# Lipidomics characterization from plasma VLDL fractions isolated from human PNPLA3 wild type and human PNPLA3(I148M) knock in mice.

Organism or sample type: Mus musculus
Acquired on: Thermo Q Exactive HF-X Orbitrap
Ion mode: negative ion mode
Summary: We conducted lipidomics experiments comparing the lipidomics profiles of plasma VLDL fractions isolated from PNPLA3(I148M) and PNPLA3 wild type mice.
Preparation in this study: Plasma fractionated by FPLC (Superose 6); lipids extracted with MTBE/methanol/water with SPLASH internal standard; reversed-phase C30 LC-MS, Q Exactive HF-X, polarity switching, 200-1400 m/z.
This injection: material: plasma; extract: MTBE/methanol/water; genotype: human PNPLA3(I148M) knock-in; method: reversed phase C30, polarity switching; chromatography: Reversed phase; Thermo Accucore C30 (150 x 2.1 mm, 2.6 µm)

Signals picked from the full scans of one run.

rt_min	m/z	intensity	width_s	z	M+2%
17.19	831.6621	9.9e6	9	1	14
17.19	899.6494	7.2e5	10	1	16
17.29	756.5931	1.0e6	8	1	14
17.34	828.6594	1.8e6	6	1	15
17.40	248.8980	7.2e5	13	-	-
17.40	346.8723	6.8e5	6	-	-
17.49	249.0497	5.0e5	13	-	-
17.55	248.9616	3.4e6	209	-	-
17.58	249.0456	8.2e5	34	-	-
17.59	346.8723	7.8e5	6	-	-
17.59	348.8700	5.4e5	6	-	-
17.65	248.9048	5.6e5	16	-	-
17.73	346.8722	8.6e5	4	-	-
17.73	348.8700	6.7e5	4	-	-
17.76	248.9016	9.1e5	48	-	-
17.77	845.6775	2.2e6	11	1	15
17.83	212.9106	4.1e5	4	-	-
17.89	249.0458	7.7e5	5	-	-
17.98	692.6215	1.6e6	6	1	10
17.98	760.6095	7.6e5	5	1	13
17.98	346.8724	4.9e5	8	-	-
17.99	348.8700	4.5e5	6	-	-
18.05	248.9586	6.4e5	5	-	-
18.05	758.6092	4.9e5	7	1	-
18.16	734.5938	5.6e5	6	1	-
18.17	666.6059	1.3e6	6	1	12
18.19	249.0471	8.8e5	16	-	-
18.29	248.8978	6.3e5	20	-	-
18.31	859.6933	4.5e6	11	1	17
18.32	249.0460	8.4e5	28	-	-
18.35	856.6907	7.0e5	6	1	25
18.38	249.0492	6.0e5	7	-	-
18.39	248.9020	7.9e5	14	-	-
18.41	248.9586	6.7e5	11	-	-
18.44	346.8723	7.0e5	5	-	-
18.44	348.8700	5.0e5	4	-	-
18.45	1011.8732	7.5e5	7	1	31
18.50	249.0420	6.0e5	6	-	-
18.54	248.9617	3.8e6	30	-	-
18.60	248.9049	6.1e5	30	-	-
18.64	680.6215	4.8e5	5	1	16
18.66	248.9616	3.5e6	4	-	-
18.76	249.0421	5.3e5	12	-	-
18.84	249.0491	6.1e5	7	-	-
18.88	248.8975	6.9e5	15	-	-
19.01	249.0457	7.9e5	57	-	-
19.07	694.6372	1.4e6	6	1	14
19.07	762.6267	5.7e5	6	1	-
19.43	248.9045	6.1e5	24	-	-
19.44	346.8724	4.0e5	5	-	-
19.83	346.8724	5.1e5	5	-	-
19.84	248.9011	7.4e5	4	-	-
19.91	249.0447	8.1e5	14	-	-
20.31	248.9049	5.7e5	13	-	-
20.35	212.9107	6.3e5	7	-	-
20.38	248.8982	7.5e5	29	-	-
20.61	249.0492	6.8e5	6	-	-
20.64	249.0414	5.0e5	11	-	-
20.92	248.8973	6.6e5	24	-	-
20.93	249.0493	6.4e5	19	-	-
21.00	248.9049	5.7e5	16	-	-
21.05	230.0473	6.1e5	422	-	-
21.22	248.8984	7.7e5	11	-	-
21.25	520.9111	1.7e6	13	-	-
21.28	249.0465	8.5e5	5	-	-
21.30	248.9024	8.0e5	5	-	-
21.37	249.0421	6.3e5	7	-	-
21.40	248.9007	7.7e5	3	-	-
21.40	249.0496	5.1e5	3	-	-
21.55	426.9684	3.8e6	67	1	6
21.64	248.8971	6.0e5	5	-	-
21.65	249.0457	9.3e5	26	-	-
21.65	639.5934	4.8e5	29	-	-
21.67	280.9399	2.5e6	26	-	-
21.67	499.4362	7.4e5	50	-	-
21.67	528.4704	4.7e5	36	1	-
21.70	249.0411	5.1e5	4	-	-
21.71	316.9482	1.8e6	6	1	-
21.71	452.9236	8.1e5	7	-	-
21.71	331.9731	6.0e5	7	-	-
21.71	306.9194	4.5e5	7	-	-
21.71	244.0556	4.4e5	8	-	-
21.73	729.6171	1.7e6	8	-	-
21.73	383.0802	1.3e6	11	1	-
21.73	226.9785	8.7e5	637	-	-
21.73	353.9550	4.5e5	6	-	-
21.76	583.5303	7.6e5	77	-	-
21.77	527.4673	1.2e6	54	-	-
21.77	611.5618	6.5e5	66	-	-
21.77	667.6247	4.3e5	28	-	-
21.77	556.5018	4.1e5	27	-	-
21.79	248.9032	8.3e5	13	-	-
21.82	555.4987	9.4e5	51	-	-
21.86	426.9684	3.9e6	10	1	-
21.90	353.9548	4.1e5	4	-	-
21.92	357.1035	3.8e7	11	-	-
21.92	248.9620	2.3e7	12	-	-
21.92	315.0928	7.8e6	12	1	3
21.92	251.0916	8.0e5	10	-	-
21.92	331.9731	7.3e5	10	-	-
